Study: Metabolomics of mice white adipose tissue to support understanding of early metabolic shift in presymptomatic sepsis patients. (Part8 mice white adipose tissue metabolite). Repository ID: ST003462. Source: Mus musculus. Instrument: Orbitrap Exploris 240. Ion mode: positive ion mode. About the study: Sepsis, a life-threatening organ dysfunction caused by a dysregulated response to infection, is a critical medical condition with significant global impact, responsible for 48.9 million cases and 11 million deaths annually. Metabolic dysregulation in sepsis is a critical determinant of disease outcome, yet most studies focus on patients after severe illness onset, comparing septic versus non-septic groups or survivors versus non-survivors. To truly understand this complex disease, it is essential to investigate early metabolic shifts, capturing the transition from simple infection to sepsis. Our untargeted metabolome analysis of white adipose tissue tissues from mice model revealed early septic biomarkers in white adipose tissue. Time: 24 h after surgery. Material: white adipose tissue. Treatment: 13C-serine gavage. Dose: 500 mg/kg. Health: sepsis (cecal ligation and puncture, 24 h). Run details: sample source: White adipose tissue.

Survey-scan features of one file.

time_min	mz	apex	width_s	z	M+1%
5.67	785.452	7.9e5	4	2	50
5.67	785.286	5.8e5	3	3	114
5.67	785.787	4.7e5	3	-	-
5.67	331.234	3.7e5	3	-	-
5.67	673.533	3.7e5	4	-	-
5.67	315.706	3.6e5	3	-	-
5.67	673.390	3.5e5	4	-	-
5.67	483.772	3.2e5	2	-	-
5.67	359.229	3.2e5	3	-	-
5.67	673.246	3.2e5	4	-	-
5.67	628.010	3.1e5	3	3	91
5.67	942.342	2.7e5	4	-	-
5.67	942.542	2.7e5	3	-	-
5.67	465.743	2.5e5	3	-	-
5.67	673.818	2.4e5	3	-	-
5.67	154.050	2.4e5	3	-	-
5.67	673.103	2.3e5	3	-	-
5.67	942.142	2.0e5	3	-	-
5.67	785.118	1.9e5	4	1	81
5.67	533.646	1.6e5	2	-	-
5.67	942.742	1.4e5	3	-	-
5.67	619.292	1.3e5	3	-	-
5.67	220.064	1.3e5	3	-	-
5.68	217.105	1.0e6	3	-	-
5.68	398.141	9.7e5	3	-	-
5.68	177.112	6.9e5	3	-	-
5.68	286.176	5.1e5	3	-	-
5.68	151.096	4.5e5	7	-	-
5.68	246.170	4.1e5	3	-	-
5.68	319.140	3.6e5	3	-	-
5.68	107.070	3.3e5	4	-	-
5.68	383.229	2.1e5	5	-	-
5.68	673.676	2.0e5	5	-	-
5.68	212.149	1.6e5	3	-	-
5.68	303.131	1.6e5	3	-	-
5.68	794.438	1.5e5	3	-	-
5.68	409.221	1.4e5	3	-	-
5.68	346.197	1.4e5	4	-	-
5.69	265.645	9.0e5	3	2	24
5.69	359.240	4.3e5	3	-	-
5.69	241.116	3.8e5	3	-	-
5.69	189.123	3.4e5	3	-	-
5.69	401.287	3.2e5	3	-	-
5.69	132.102	2.7e5	7	-	-
5.69	241.215	2.5e5	5	-	-
5.69	389.251	2.4e5	3	-	-
5.69	335.183	2.0e5	3	3	70
5.69	201.123	1.9e5	6	-	-
5.69	520.307	1.9e5	3	3	99
5.69	274.176	1.8e5	3	-	-
5.69	127.075	1.7e5	5	-	-
5.69	502.271	1.6e5	3	-	-
5.69	530.285	1.4e5	3	-	-
5.69	464.770	1.4e5	3	-	-
5.69	788.121	1.3e5	4	-	-
5.69	459.293	1.3e5	3	-	-
5.70	494.262	1.3e6	3	1	21
5.70	494.746	7.3e5	3	2	42
5.70	418.907	4.9e5	3	3	63
5.70	324.155	3.1e5	3	-	-
5.70	377.146	3.0e5	3	-	-
5.70	580.326	2.5e5	3	2	54
5.70	292.133	2.4e5	4	-	-
5.70	137.046	2.4e5	4	-	-
5.70	251.077	2.2e5	3	-	-
5.70	787.789	2.2e5	4	-	-
5.70	362.192	1.8e5	4	-	-
5.70	514.262	1.8e5	3	-	-
5.70	592.838	1.4e5	3	-	-
5.70	787.622	1.4e5	3	3	118
5.70	331.198	1.3e5	3	-	-
5.71	437.250	7.3e5	3	1	26
5.71	395.561	4.7e5	3	3	62
5.71	347.680	2.8e5	3	2	68
5.71	402.271	2.7e5	3	-	-
5.71	480.714	2.3e5	3	-	-
5.71	627.857	1.9e5	3	2	58
5.71	694.352	1.6e5	3	-	-
5.72	233.149	4.6e5	3	-	-
5.72	532.144	3.1e5	3	-	-
5.72	379.234	2.7e5	3	-	-
5.72	817.405	1.6e5	4	-	-
5.72	334.197	1.6e5	3	-	-
5.72	318.202	1.4e5	5	-	-
5.74	321.882	7.4e5	3	3	49
5.74	306.197	6.4e5	3	2	33
5.74	286.182	4.2e5	3	2	27
5.74	229.118	3.8e5	3	-	-
5.74	72.081	3.5e5	3	-	-
5.74	444.241	2.6e5	3	-	-
5.74	546.793	1.4e5	3	-	-
5.74	104.071	1.4e5	4	-	-
5.74	512.265	1.4e5	3	-	-
5.74	382.161	1.3e5	3	-	-
5.74	523.759	1.3e5	4	-	-
5.75	268.127	4.0e5	3	-	-
5.75	330.202	3.3e5	3	-	-
5.75	363.170	2.3e5	3	-	-
5.75	340.198	2.2e5	3	-	-
5.75	179.091	2.1e5	3	-	-
